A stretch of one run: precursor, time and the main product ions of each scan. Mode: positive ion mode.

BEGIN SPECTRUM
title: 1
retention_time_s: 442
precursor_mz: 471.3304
|peak_mz|int|
|:-:|:-:|
|127.1107|19|
|140.0731|23|
|158.9637|17|
|194.9402|16|
|205.0890|19|
|217.0770|23|
|220.8601|22|
|234.9732|18|
|339.0930|21|
|354.1896|17|
|373.7120|27|
|399.7929|16|
|422.2765|20|
|422.7873|18|
|464.8445|25|
|469.3300|14|
|469.3688|14|
|471.3258|100|
END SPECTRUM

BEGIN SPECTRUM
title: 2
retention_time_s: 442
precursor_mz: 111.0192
|peak_mz|int|
|:-:|:-:|
|82.9324|25|
|87.0039|100|
|99.0143|64|
|109.0201|69|
|111.0198|74|
END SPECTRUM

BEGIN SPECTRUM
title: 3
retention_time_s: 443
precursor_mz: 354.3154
|peak_mz|int|
|:-:|:-:|
|89.0406|44|
|100.0682|35|
|111.1140|34|
|131.0928|31|
|138.0522|30|
|149.0982|75|
|239.0005|30|
|240.2314|37|
|271.2521|46|
|289.2611|39|
|295.8474|33|
|302.6841|31|
|315.2880|32|
|331.3003|100|
|338.3387|44|
|349.3163|37|
|350.3277|38|
|352.1234|32|
END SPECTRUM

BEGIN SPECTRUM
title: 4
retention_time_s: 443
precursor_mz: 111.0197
|peak_mz|int|
|:-:|:-:|
|88.0208|65|
|96.0076|54|
|99.0125|100|
|107.9825|41|
END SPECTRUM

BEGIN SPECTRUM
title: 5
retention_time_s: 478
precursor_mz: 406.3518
|peak_mz|int|
|:-:|:-:|
|101.8539|16|
|133.0802|21|
|162.9002|20|
|168.0375|10|
|171.1363|18|
|185.0243|12|
|195.1232|14|
|204.1020|16|
|220.1395|23|
|236.1690|9|
|243.9709|7|
|258.8153|11|
|283.2632|100|
|284.2655|39|
|286.1722|15|
|345.2151|10|
|389.3277|15|
|390.3252|13|
END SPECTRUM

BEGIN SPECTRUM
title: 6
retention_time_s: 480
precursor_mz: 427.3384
|peak_mz|int|
|:-:|:-:|
|129.0555|12|
|147.0635|9|
|251.0109|7|
|324.3184|7|
|328.2680|13|
|360.2199|10|
|367.1996|8|
|379.2007|5|
|386.2634|8|
|389.1757|10|
|389.9055|8|
|390.6635|8|
|403.0310|6|
|413.3366|8|
|422.3459|5|
|422.7832|8|
|425.3172|7|
|427.3380|100|
END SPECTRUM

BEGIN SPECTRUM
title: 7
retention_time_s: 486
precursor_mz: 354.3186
|peak_mz|int|
|:-:|:-:|
|77.0026|37|
|97.1033|44|
|103.0571|37|
|113.0769|29|
|125.0790|40|
|131.0856|28|
|135.0830|36|
|164.1126|29|
|213.1334|41|
|218.2762|29|
|284.1276|32|
|285.2598|30|
|309.8959|31|
|331.3024|100|
|332.3018|59|
|333.2954|34|
|349.2341|38|
|354.3183|90|
END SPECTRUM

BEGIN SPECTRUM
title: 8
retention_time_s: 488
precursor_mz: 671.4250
|peak_mz|int|
|:-:|:-:|
|144.0785|13|
|177.1121|12|
|188.0978|12|
|197.8790|12|
|311.2948|52|
|312.3030|24|
|365.2586|11|
|599.4929|11|
|603.3746|41|
|603.8718|23|
|622.4940|11|
|642.9052|11|
|656.6990|11|
|660.4321|13|
|660.9391|17|
|668.9439|38|
|669.4435|36|
|671.4246|100|
END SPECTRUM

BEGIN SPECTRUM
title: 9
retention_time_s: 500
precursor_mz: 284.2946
|peak_mz|int|
|:-:|:-:|
|85.1021|100|
|86.1031|39|
|99.1148|37|
|125.0947|45|
|127.1489|54|
|141.1645|49|
|155.1791|37|
|169.1940|43|
|176.1186|41|
|192.8749|37|
|212.8825|37|
|217.8772|46|
|230.8590|39|
|238.8836|37|
|249.1465|40|
|251.9060|40|
|281.9072|53|
|284.2988|52|
END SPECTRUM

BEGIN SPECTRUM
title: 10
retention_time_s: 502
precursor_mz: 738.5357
|peak_mz|int|
|:-:|:-:|
|133.0862|9|
|175.1001|4|
|180.0556|4|
|217.1120|7|
|267.2658|4|
|291.9384|5|
|310.1834|4|
|311.2948|100|
|312.2985|19|
|337.1058|4|
|339.3192|4|
|367.1880|5|
|427.0817|4|
|474.7590|5|
|721.5193|13|
|722.5114|6|
|725.5271|6|
|738.5367|18|
END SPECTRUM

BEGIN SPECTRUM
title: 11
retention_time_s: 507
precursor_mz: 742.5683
|peak_mz|int|
|:-:|:-:|
|89.0594|8|
|117.0892|8|
|133.0824|19|
|133.1104|7|
|255.2290|11|
|285.2014|7|
|311.2941|100|
|312.2979|33|
|342.7636|7|
|377.2367|7|
|436.7704|8|
|637.4943|7|
|659.4536|12|
|683.9211|15|
|687.1483|9|
|725.5361|10|
|739.5631|18|
|742.5729|51|
END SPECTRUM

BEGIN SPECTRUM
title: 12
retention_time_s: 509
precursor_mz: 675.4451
|peak_mz|int|
|:-:|:-:|
|101.0990|10|
|204.1505|14|
|288.1162|11|
|290.8221|12|
|311.2963|9|
|312.2914|11|
|327.2567|10|
|400.7951|13|
|558.0873|11|
|615.4355|28|
|634.2307|10|
|642.4680|10|
|648.5593|11|
|653.0425|13|
|671.4490|11|
|673.4120|10|
|673.4482|11|
|675.4445|100|
END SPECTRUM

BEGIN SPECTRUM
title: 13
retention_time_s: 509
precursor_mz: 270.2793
|peak_mz|int|
|:-:|:-:|
|85.1007|67|
|123.1149|100|
|165.9798|85|
|195.9267|39|
|213.9397|44|
|229.1105|33|
|249.0525|89|
|256.2920|9|
END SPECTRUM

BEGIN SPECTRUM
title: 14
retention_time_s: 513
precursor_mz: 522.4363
|peak_mz|int|
|:-:|:-:|
|133.0897|6|
|171.1365|7|
|177.8960|5|
|216.9217|7|
|260.1380|6|
|311.2925|100|
|311.3645|6|
|312.2945|20|
|313.3320|7|
|345.3299|6|
|346.7722|6|
|354.3803|5|
|381.3305|12|
|448.2619|5|
|481.3528|6|
|486.8246|6|
|505.4138|7|
|522.4407|13|
END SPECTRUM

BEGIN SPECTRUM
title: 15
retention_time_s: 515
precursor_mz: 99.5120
|peak_mz|int|
|:-:|:-:|
|84.2847|6|
|88.0080|62|
|93.0599|53|
|99.5126|100|
END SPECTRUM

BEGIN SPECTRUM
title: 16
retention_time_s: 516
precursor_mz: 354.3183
|peak_mz|int|
|:-:|:-:|
|97.0682|31|
|115.9625|28|
|127.0952|25|
|128.1234|36|
|185.9503|23|
|239.2125|29|
|254.8712|31|
|275.0205|33|
|277.2139|38|
|311.1259|34|
|312.3404|29|
|313.2918|51|
|314.2933|47|
|315.2754|29|
|331.2989|100|
|349.2968|32|
|352.3539|53|
|354.3177|68|
END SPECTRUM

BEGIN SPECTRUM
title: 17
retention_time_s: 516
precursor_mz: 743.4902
|peak_mz|int|
|:-:|:-:|
|148.9623|18|
|190.9004|20|
|221.8981|18|
|240.9066|18|
|255.2338|21|
|272.2188|18|
|276.2978|18|
|283.2707|23|
|309.2817|19|
|311.2965|30|
|361.1749|22|
|443.3968|19|
|576.8777|23|
|637.5941|20|
|699.4591|19|
|739.5827|24|
|740.5778|36|
|743.4935|100|
END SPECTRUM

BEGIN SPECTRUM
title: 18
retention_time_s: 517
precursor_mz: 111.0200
|peak_mz|int|
|:-:|:-:|
|86.9426|39|
|88.0024|44|
|97.0080|80|
|98.0027|11|
|99.0189|49|
|100.0161|50|
|106.0137|83|
|109.0181|100|
|111.0181|50|
END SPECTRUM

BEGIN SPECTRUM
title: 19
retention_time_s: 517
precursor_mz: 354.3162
|peak_mz|int|
|:-:|:-:|
|77.0045|22|
|99.0644|26|
|101.0369|17|
|111.0615|22|
|131.0836|22|
|136.0808|18|
|147.0854|25|
|155.1443|27|
|169.0389|22|
|216.9216|16|
|239.8894|19|
|251.1556|16|
|295.2839|30|
|312.3227|22|
|313.2888|19|
|330.8156|19|
|331.3024|100|
|354.3196|75|
END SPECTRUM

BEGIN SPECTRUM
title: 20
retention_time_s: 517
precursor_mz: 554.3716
|peak_mz|int|
|:-:|:-:|
|133.0851|18|
|156.0395|20|
|159.9702|19|
|197.0831|18|
|232.1263|18|
|267.2690|17|
|277.2172|18|
|380.2812|18|
|395.2423|24|
|417.2365|30|
|452.2353|17|
|529.0107|23|
|537.9993|43|
|543.3740|36|
|543.9003|35|
|551.9034|29|
|552.3843|23|
|554.3679|100|
END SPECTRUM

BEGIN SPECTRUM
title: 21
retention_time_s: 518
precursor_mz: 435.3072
|peak_mz|int|
|:-:|:-:|
|85.0988|3|
|175.0042|2|
|184.8879|4|
|216.9214|3|
|219.1141|3|
|251.0420|3|
|292.7675|2|
|313.3035|3|
|320.8611|3|
|330.3129|3|
|365.6807|2|
|373.8074|2|
|382.7932|4|
|384.7834|3|
|389.1828|2|
|413.3080|2|
|431.8685|4|
|435.3064|100|
END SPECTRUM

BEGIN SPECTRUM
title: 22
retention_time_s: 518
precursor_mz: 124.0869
|peak_mz|int|
|:-:|:-:|
|123.0907|13|
|123.9654|12|
|124.0387|12|
|124.0879|100|
END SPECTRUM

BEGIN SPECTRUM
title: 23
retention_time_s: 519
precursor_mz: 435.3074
|peak_mz|int|
|:-:|:-:|
|179.0006|12|
|184.8836|13|
|244.8908|15|
|252.9892|10|
|274.0518|15|
|311.2984|13|
|322.7799|14|
|330.9492|13|
|347.2866|14|
|372.2064|16|
|395.7560|5|
|433.2992|11|
|435.3095|100|
END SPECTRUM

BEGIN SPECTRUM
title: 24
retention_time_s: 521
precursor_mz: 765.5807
|peak_mz|int|
|:-:|:-:|
|111.1181|11|
|151.0758|10|
|225.0244|9|
|283.2607|9|
|311.2486|9|
|311.3003|20|
|312.3017|17|
|329.7823|9|
|409.2927|13|
|413.2719|10|
|426.8311|10|
|512.0753|13|
|546.6401|10|
|660.3167|10|
|720.4077|9|
|745.2917|11|
|762.5507|22|
|765.5839|100|
END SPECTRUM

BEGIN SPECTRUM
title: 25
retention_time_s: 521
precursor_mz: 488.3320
|peak_mz|int|
|:-:|:-:|
|122.9582|23|
|145.9832|24|
|188.1015|32|
|198.2234|26|
|210.1128|25|
|236.8692|24|
|254.1417|24|
|263.1219|23|
|284.8153|23|
|320.1816|38|
|352.2057|33|
|358.2641|26|
|408.7942|25|
|437.2313|28|
|456.3242|25|
|477.3483|24|
|477.8414|30|
|488.3291|100|
END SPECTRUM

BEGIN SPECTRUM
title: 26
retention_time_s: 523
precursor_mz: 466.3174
|peak_mz|int|
|:-:|:-:|
|98.9833|39|
|129.0500|44|
|136.1018|63|
|168.0428|28|
|214.9586|23|
|265.1834|32|
|271.8680|27|
|313.8108|25|
|332.8147|21|
|338.3428|29|
|342.9254|42|
|399.7609|21|
|423.4373|30|
|424.0920|26|
|424.7391|49|
|426.9503|30|
|448.8260|38|
|466.3192|100|
END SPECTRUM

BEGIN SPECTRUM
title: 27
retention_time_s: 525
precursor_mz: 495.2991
|peak_mz|int|
|:-:|:-:|
|158.0377|9|
|170.0383|12|
|184.8813|10|
|197.0945|8|
|254.1325|10|
|284.8123|11|
|306.2957|11|
|334.2782|11|
|336.8054|13|
|337.0937|8|
|358.8217|10|
|371.7892|9|
|423.7568|8|
|475.3215|8|
|478.4093|12|
|493.2545|10|
|493.4046|8|
|495.2997|100|
END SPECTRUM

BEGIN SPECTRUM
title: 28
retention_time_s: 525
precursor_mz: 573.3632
|peak_mz|int|
|:-:|:-:|
|111.0512|26|
|119.0875|30|
|140.0661|28|
|173.0822|24|
|266.1460|26|
|284.8165|24|
|296.1932|32|
|339.3437|35|
|419.2143|32|
|447.1855|26|
|487.6939|29|
|498.4648|25|
|528.0007|31|
|528.9933|40|
|562.8835|28|
|570.8726|55|
|571.4000|53|
|573.3611|100|
END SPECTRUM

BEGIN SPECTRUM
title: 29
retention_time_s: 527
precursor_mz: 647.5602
|peak_mz|int|
|:-:|:-:|
|98.9814|39|
|288.0589|40|
|343.7581|36|
|344.3112|39|
|356.2841|39|
|362.9341|42|
|444.7502|39|
|485.4265|40|
|485.6631|34|
|508.7162|44|
|510.1835|36|
|511.2707|42|
|517.3300|49|
|529.3405|41|
|530.6677|34|
|552.5220|36|
|644.4465|79|
|647.5639|100|
END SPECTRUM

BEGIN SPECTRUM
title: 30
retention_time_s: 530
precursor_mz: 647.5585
|peak_mz|int|
|:-:|:-:|
|87.0410|10|
|107.9867|15|
|117.0920|10|
|184.8877|10|
|197.0888|19|
|233.0239|10|
|272.1927|12|
|308.8266|10|
|338.1601|11|
|482.7846|12|
|485.3170|10|
|485.8340|12|
|510.9427|11|
|564.2235|13|
|608.4182|12|
|644.5003|11|
|645.4883|100|
|647.5574|83|
END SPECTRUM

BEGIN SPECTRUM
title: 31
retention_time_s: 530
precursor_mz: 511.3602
|peak_mz|int|
|:-:|:-:|
|162.9053|6|
|285.8193|7|
|288.7711|6|
|299.8512|7|
|308.7985|7|
|327.2493|7|
|330.2808|6|
|345.2174|7|
|367.1842|6|
|371.1873|7|
|371.8310|7|
|376.8002|7|
|427.8061|6|
|475.1922|7|
|489.8063|10|
|509.3376|15|
|509.8329|20|
|511.3592|100|
END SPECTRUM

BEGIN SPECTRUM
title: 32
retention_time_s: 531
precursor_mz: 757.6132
|peak_mz|int|
|:-:|:-:|
|261.0558|9|
|307.2633|9|
|309.2003|11|
|389.2657|20|
|392.8037|9|
|457.2420|9|
|554.5235|9|
|705.7826|10|
|705.8249|11|
|706.1523|9|
|723.0087|10|
|747.0731|10|
|753.6660|18|
|754.5029|10|
|755.0382|9|
|755.4897|11|
|755.8195|11|
|757.6121|100|
END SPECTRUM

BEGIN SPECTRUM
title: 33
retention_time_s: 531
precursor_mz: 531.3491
|peak_mz|int|
|:-:|:-:|
|141.0929|39|
|168.0427|52|
|184.8863|31|
|190.9059|57|
|211.2006|36|
|226.9490|41|
|233.8925|34|
|257.1773|33|
|284.7851|40|
|322.7623|35|
|330.8120|31|
|339.3217|32|
|342.2520|44|
|356.2126|35|
|394.8986|31|
|529.3656|35|
|529.4180|36|
|531.3502|100|
END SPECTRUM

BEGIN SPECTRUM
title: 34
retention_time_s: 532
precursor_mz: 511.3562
|peak_mz|int|
|:-:|:-:|
|162.9052|29|
|171.0505|34|
|184.8864|29|
|243.8715|28|
|300.7847|28|
|317.1331|32|
|319.7867|28|
|363.0207|37|
|371.1623|33|
|371.8806|28|
|382.3151|29|
|470.3702|29|
|487.7934|31|
|489.8151|57|
|509.3236|100|
|509.4737|53|
|509.8364|70|
|511.3600|52|
END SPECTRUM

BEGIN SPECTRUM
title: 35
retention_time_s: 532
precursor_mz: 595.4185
|peak_mz|int|
|:-:|:-:|
|89.0555|23|
|90.9737|17|
|133.0942|15|
|134.0891|15|
|156.1040|17|
|192.8969|15|
|204.9122|18|
|300.8260|16|
|311.2941|17|
|380.9636|16|
|505.7919|15|
|509.3301|16|
|514.7010|15|
|531.7713|16|
|579.4749|25|
|592.4659|18|
|593.4075|16|
|595.4192|100|
END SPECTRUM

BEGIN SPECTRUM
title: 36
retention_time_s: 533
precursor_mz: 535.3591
|peak_mz|int|
|:-:|:-:|
|127.1083|20|
|177.1119|23|
|191.0294|26|
|196.8458|23|
|249.1432|23|
|256.8776|19|
|285.8360|23|
|332.8108|25|
|336.9398|19|
|368.6902|26|
|381.8061|26|
|447.7650|31|
|470.8121|21|
|489.8334|28|
|490.7270|22|
|532.3629|23|
|533.3249|25|
|535.3615|100|
END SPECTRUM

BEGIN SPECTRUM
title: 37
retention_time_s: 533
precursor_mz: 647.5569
|peak_mz|int|
|:-:|:-:|
|90.9756|15|
|109.0677|21|
|137.0170|17|
|250.8059|16|
|255.1853|16|
|279.2166|17|
|301.2261|19|
|311.3046|20|
|315.1819|16|
|339.3342|17|
|346.7793|18|
|421.1655|19|
|451.3308|16|
|457.0844|16|
|466.5471|18|
|604.6151|15|
|645.4438|17|
|647.5599|100|
END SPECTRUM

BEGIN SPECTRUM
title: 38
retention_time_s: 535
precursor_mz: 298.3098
|peak_mz|int|
|:-:|:-:|
|184.8884|62|
|197.0942|22|
|233.8967|40|
|235.8880|30|
|250.9634|25|
|293.0330|24|
|298.3062|100|
END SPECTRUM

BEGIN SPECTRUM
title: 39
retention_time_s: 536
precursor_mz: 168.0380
|peak_mz|int|
|:-:|:-:|
|82.0263|24|
|108.9971|18|
|117.9576|21|
|151.0114|38|
|152.0204|18|
|168.0349|100|
END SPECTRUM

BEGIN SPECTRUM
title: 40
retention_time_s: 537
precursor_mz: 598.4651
|peak_mz|int|
|:-:|:-:|
|100.0731|48|
|113.1306|54|
|133.0874|42|
|169.0157|46|
|203.0923|58|
|234.0505|49|
|284.8253|49|
|355.2780|100|
|371.1847|57|
|426.3383|55|
|444.3374|55|
|454.3613|65|
|479.3309|42|
|509.2854|41|
|535.7167|47|
|551.9703|43|
|576.6199|46|
|591.4021|43|
END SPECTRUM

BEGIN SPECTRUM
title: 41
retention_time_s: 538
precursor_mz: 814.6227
|peak_mz|int|
|:-:|:-:|
|117.0934|27|
|190.9113|22|
|227.2005|26|
|262.0781|25|
|311.2929|22|
|333.2317|24|
|339.3252|100|
|340.3314|51|
|352.8063|22|
|491.3438|26|
|509.2898|22|
|647.5607|51|
|648.5679|32|
|702.4853|22|
|772.5253|23|
|785.6315|21|
|799.6798|29|
|814.6191|48|
END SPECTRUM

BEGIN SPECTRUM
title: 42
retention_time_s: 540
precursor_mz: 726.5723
|peak_mz|int|
|:-:|:-:|
|133.0896|18|
|241.2060|20|
|311.2930|29|
|337.1151|21|
|339.3269|100|
|340.3264|52|
|350.8226|26|
|353.3517|20|
|384.7447|22|
|485.0627|21|
|628.7949|19|
|637.5991|21|
|664.4713|20|
|685.4279|33|
|686.4370|26|
|686.6267|21|
|709.5480|18|
|726.5764|69|
END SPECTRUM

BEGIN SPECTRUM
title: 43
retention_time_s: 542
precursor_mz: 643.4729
|peak_mz|int|
|:-:|:-:|
|119.1112|8|
|168.0375|6|
|171.0089|6|
|190.9003|11|
|253.1981|6|
|262.8350|9|
|283.0800|7|
|309.2841|8|
|341.3036|7|
|342.2997|9|
|357.2638|6|
|391.3903|9|
|479.3375|6|
|603.4963|7|
|607.5632|9|
|613.7907|6|
|639.6487|7|
|643.4752|100|
END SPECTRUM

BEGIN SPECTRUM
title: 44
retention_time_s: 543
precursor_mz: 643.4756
|peak_mz|int|
|:-:|:-:|
|133.1035|15|
|177.0116|10|
|214.0066|12|
|253.8820|11|
|286.8051|12|
|310.8421|10|
|331.9485|12|
|341.3017|23|
|368.7135|10|
|391.3042|10|
|463.3926|12|
|467.8066|16|
|479.3356|10|
|505.3499|12|
|541.6600|11|
|552.6668|10|
|607.5652|12|
|643.4719|100|
END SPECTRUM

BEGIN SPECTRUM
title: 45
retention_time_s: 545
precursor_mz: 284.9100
|peak_mz|int|
|:-:|:-:|
|82.9614|68|
|132.9500|47|
|184.8867|47|
|193.8703|49|
|200.0865|54|
|202.8611|65|
|212.8741|52|
|215.8925|54|
|222.8681|46|
|233.9049|48|
|243.8902|93|
|244.1546|48|
|256.8908|46|
|261.8952|100|
|262.9031|83|
|263.8899|83|
|279.9095|54|
|284.9130|55|
END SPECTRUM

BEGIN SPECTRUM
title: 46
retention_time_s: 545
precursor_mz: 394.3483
|peak_mz|int|
|:-:|:-:|
|120.9824|21|
|151.0125|20|
|224.1369|15|
|225.0575|23|
|226.9455|22|
|251.1623|49|
|282.2181|22|
|282.8397|22|
|308.7849|15|
|310.3519|22|
|322.2580|17|
|323.2486|27|
|337.7912|23|
|354.3769|26|
|369.1797|15|
|371.7548|16|
|392.2055|19|
|394.3465|100|
END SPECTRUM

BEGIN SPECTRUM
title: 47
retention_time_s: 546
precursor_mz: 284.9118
|peak_mz|int|
|:-:|:-:|
|109.8415|46|
|115.9604|46|
|117.9793|58|
|160.0961|51|
|175.0808|49|
|185.8746|44|
|192.8778|44|
|193.8730|44|
|220.8669|82|
|233.9030|44|
|235.9005|46|
|240.2346|70|
|243.8904|47|
|261.8996|100|
|262.8951|60|
|279.9117|83|
|281.8975|51|
|283.2040|61|
END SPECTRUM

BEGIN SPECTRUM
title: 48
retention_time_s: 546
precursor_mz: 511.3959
|peak_mz|int|
|:-:|:-:|
|137.1266|42|
|179.9730|39|
|190.8951|60|
|203.0528|40|
|242.8082|45|
|245.1121|40|
|247.1331|52|
|272.8163|43|
|284.8289|46|
|318.7912|51|
|332.8040|45|
|346.2321|42|
|381.3251|44|
|444.8048|41|
|473.6856|42|
|489.2931|42|
|489.8042|100|
|507.8110|42|
END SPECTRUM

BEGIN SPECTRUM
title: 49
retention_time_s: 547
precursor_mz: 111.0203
|peak_mz|int|
|:-:|:-:|
|78.9972|19|
|80.0005|26|
|88.0016|27|
|88.8831|12|
|90.0848|29|
|93.0524|14|
|96.0076|17|
|97.0085|64|
|98.0087|38|
|98.9577|17|
|100.0152|32|
|100.9531|19|
|101.0090|23|
|106.0157|22|
|108.8748|23|
|109.0186|100|
|111.0215|17|
END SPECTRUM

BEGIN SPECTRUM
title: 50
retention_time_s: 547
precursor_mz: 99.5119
|peak_mz|int|
|:-:|:-:|
|77.0219|67|
|83.8856|65|
|88.0073|99|
|97.0106|100|
|98.0087|84|
END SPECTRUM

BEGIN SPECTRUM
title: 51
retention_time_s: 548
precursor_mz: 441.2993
|peak_mz|int|
|:-:|:-:|
|106.9501|9|
|133.0921|13|
|159.0489|8|
|180.8970|8|
|184.8920|15|
|190.9006|9|
|216.9335|10|
|226.9552|9|
|264.0485|10|
|315.1554|10|
|352.6797|11|
|353.1815|15|
|353.6773|11|
|354.6687|12|
|373.2318|8|
|389.7188|8|
|397.7365|9|
|441.3031|100|
END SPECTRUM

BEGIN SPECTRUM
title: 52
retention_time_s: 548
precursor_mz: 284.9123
|peak_mz|int|
|:-:|:-:|
|203.8610|19|
|205.8898|24|
|210.8802|18|
|215.8895|43|
|217.8879|21|
|220.8841|21|
|228.8954|51|
|230.8350|20|
|230.8636|24|
|233.9054|35|
|238.8806|24|
|244.0085|22|
|245.8753|20|
|250.9826|20|
|261.8969|100|
|262.8947|27|
|279.9050|43|
|281.9042|28|
END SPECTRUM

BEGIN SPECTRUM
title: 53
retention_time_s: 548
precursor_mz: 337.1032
|peak_mz|int|
|:-:|:-:|
|184.8980|20|
|213.2222|20|
|251.0078|21|
|303.1722|19|
|316.6806|24|
|320.2744|6|
|321.3085|21|
|337.1075|100|
END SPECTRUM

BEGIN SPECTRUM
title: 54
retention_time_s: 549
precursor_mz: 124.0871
|peak_mz|int|
|:-:|:-:|
|83.0555|5|
|124.0877|100|
END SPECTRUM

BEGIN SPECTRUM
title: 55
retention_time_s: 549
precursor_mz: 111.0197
|peak_mz|int|
|:-:|:-:|
|75.9527|88|
|84.0896|47|
|98.9577|63|
|106.0188|85|
|108.0198|67|
|109.0201|72|
|111.0219|100|
END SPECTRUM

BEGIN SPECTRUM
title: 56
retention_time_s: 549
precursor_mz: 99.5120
|peak_mz|int|
|:-:|:-:|
|78.9972|84|
|82.9342|50|
|97.0075|92|
|98.0067|100|
END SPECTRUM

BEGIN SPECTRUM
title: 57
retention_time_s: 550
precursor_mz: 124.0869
|peak_mz|int|
|:-:|:-:|
|114.8391|4|
|124.0868|100|
END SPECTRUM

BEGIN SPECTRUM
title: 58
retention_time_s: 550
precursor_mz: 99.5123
|peak_mz|int|
|:-:|:-:|
|88.0024|75|
|97.0115|100|
END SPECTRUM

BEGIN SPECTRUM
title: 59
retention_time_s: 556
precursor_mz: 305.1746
|peak_mz|int|
|:-:|:-:|
|77.9127|25|
|127.1091|100|
|130.9998|30|
|157.0373|25|
|173.0091|24|
|177.0066|31|
|179.0012|24|
|187.0231|30|
|189.0011|31|
|191.0231|26|
|198.0105|28|
|201.0440|30|
|203.0184|40|
|227.0573|26|
|260.0776|48|
|260.1033|26|
|271.1217|38|
|284.1018|27|
END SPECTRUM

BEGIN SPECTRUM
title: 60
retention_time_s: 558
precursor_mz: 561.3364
|peak_mz|int|
|:-:|:-:|
|80.9457|25|
|90.9755|23|
|181.0816|28|
|226.9433|28|
|226.9642|29|
|283.2610|25|
|346.7799|28|
|349.2660|38|
|355.2764|34|
|391.2494|26|
|399.1812|25|
|486.8163|37|
|493.3563|100|
|494.3503|26|
|517.3845|25|
|559.3757|40|
|559.4169|56|
|559.5076|24|
END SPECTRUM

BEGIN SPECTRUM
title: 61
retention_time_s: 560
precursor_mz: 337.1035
|peak_mz|int|
|:-:|:-:|
|163.9424|98|
|190.9088|88|
|221.1823|67|
|226.9672|91|
|242.8516|49|
|255.1857|77|
|264.2553|11|
|278.1318|53|
|278.9447|53|
|279.2071|74|
|282.1413|30|
|294.9525|70|
|295.1027|100|
|327.2568|46|
END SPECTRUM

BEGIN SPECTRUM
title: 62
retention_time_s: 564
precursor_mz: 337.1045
|peak_mz|int|
|:-:|:-:|
|81.0709|11|
|82.9432|30|
|135.1179|33|
|136.9101|23|
|208.1264|26|
|210.0466|28|
|242.8515|22|
|243.8625|22|
|248.1497|42|
|256.1074|35|
|260.7894|36|
|280.0646|19|
|319.2789|31|
|321.3176|37|
|335.2126|31|
|337.1066|100|
END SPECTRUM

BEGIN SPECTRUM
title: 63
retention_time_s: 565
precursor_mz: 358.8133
|peak_mz|int|
|:-:|:-:|
|109.1012|30|
|118.9163|3|
|137.0522|40|
|160.9703|33|
|178.0979|18|
|184.8922|31|
|190.8996|100|
|208.9105|31|
|225.8815|10|
|226.9254|22|
|230.1743|31|
|242.8518|43|
|289.9721|34|
|314.1847|26|
|320.2783|24|
|357.2721|40|
END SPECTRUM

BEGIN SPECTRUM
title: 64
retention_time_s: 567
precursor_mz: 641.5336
|peak_mz|int|
|:-:|:-:|
|90.9815|12|
|113.1287|9|
|158.9640|7|
|190.8981|9|
|216.9134|6|
|219.9249|8|
|227.1982|10|
|308.8132|8|
|368.8517|8|
|370.2580|7|
|397.7411|8|
|431.7956|7|
|446.7027|9|
|461.3630|6|
|482.7724|7|
|499.3269|8|
|549.7508|8|
|641.5333|100|
END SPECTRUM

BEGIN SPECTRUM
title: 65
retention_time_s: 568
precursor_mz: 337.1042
|peak_mz|int|
|:-:|:-:|
|101.0590|23|
|128.1077|27|
|134.9954|23|
|186.8868|10|
|190.9023|29|
|226.9490|17|
|274.0028|15|
|335.0452|30|
|337.1046|100|
END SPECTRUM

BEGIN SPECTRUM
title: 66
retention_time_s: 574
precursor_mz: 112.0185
|peak_mz|int|
|:-:|:-:|
|100.0106|56|
|107.0098|100|
END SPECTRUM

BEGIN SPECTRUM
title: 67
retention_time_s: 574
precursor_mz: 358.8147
|peak_mz|int|
|:-:|:-:|
|82.9432|29|
|169.2123|30|
|178.1004|30|
|184.8889|41|
|190.9007|100|
|191.9072|28|
|243.8471|46|
|278.8916|30|
|301.6995|5|
|310.8283|28|
|319.8797|36|
|353.2625|11|
|357.2308|20|
END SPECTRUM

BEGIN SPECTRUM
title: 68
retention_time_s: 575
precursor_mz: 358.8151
|peak_mz|int|
|:-:|:-:|
|80.9475|69|
|111.1372|18|
|119.0767|36|
|154.0817|36|
|162.9030|38|
|163.0781|45|
|165.1870|33|
|179.9705|30|
|190.9039|100|
|208.9132|17|
|242.8517|31|
|253.1701|22|
|276.1562|29|
|337.9155|27|
|357.2381|40|
END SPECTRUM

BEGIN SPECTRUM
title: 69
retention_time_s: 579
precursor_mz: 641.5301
|peak_mz|int|
|:-:|:-:|
|95.0833|28|
|102.0869|29|
|168.0403|25|
|183.2091|22|
|217.0477|25|
|264.0258|23|
|273.1677|21|
|300.7816|25|
|306.8978|20|
|350.1828|38|
|398.2719|27|
|548.6364|23|
|573.7169|24|
|625.4698|19|
|637.7502|24|
|639.5176|28|
|640.0215|22|
|641.5283|100|
END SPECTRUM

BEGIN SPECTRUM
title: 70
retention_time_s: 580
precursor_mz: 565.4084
|peak_mz|int|
|:-:|:-:|
|171.1364|63|
|184.8894|51|
|190.9088|38|
|199.1796|38|
|228.8803|41|
|279.1539|36|
|310.3133|43|
|342.7785|38|
|352.7956|55|
|354.7924|36|
|371.0459|36|
|375.8250|50|
|381.8650|36|
|393.2677|43|
|398.9150|36|
|516.9730|37|
|562.3553|36|
|565.4064|100|
END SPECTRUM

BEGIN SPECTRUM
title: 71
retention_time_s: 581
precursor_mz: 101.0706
|peak_mz|int|
|:-:|:-:|
|88.9994|100|
|101.0717|77|
END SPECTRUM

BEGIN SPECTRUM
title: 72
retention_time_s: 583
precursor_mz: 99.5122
|peak_mz|int|
|:-:|:-:|
|99.5161|100|
END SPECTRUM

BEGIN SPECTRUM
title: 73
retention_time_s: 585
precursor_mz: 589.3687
|peak_mz|int|
|:-:|:-:|
|89.0537|4|
|90.9783|3|
|128.1134|4|
|155.1444|5|
|327.2479|10|
|328.2616|7|
|331.2209|5|
|355.2850|15|
|377.2596|7|
|378.2690|4|
|521.3793|100|
|522.3847|46|
|522.4458|4|
|523.3833|10|
|524.3758|4|
|586.0483|4|
|587.4182|7|
|587.6376|5|
END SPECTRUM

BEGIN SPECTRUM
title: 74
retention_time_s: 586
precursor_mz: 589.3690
|peak_mz|int|
|:-:|:-:|
|89.0763|14|
|90.9738|16|
|172.9907|14|
|246.1279|11|
|329.2739|14|
|349.2361|12|
|350.2393|16|
|355.2851|26|
|356.2811|16|
|369.3209|17|
|377.2646|15|
|506.3517|12|
|521.3810|100|
|522.3816|34|
|523.3887|21|
|586.1450|14|
|587.4167|27|
|587.4741|12|
END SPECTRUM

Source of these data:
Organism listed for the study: Homo sapiens
Acquired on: maXis
Method: UPLC-Q-TOF maXis positive mode
Material: personal beauty product
Project: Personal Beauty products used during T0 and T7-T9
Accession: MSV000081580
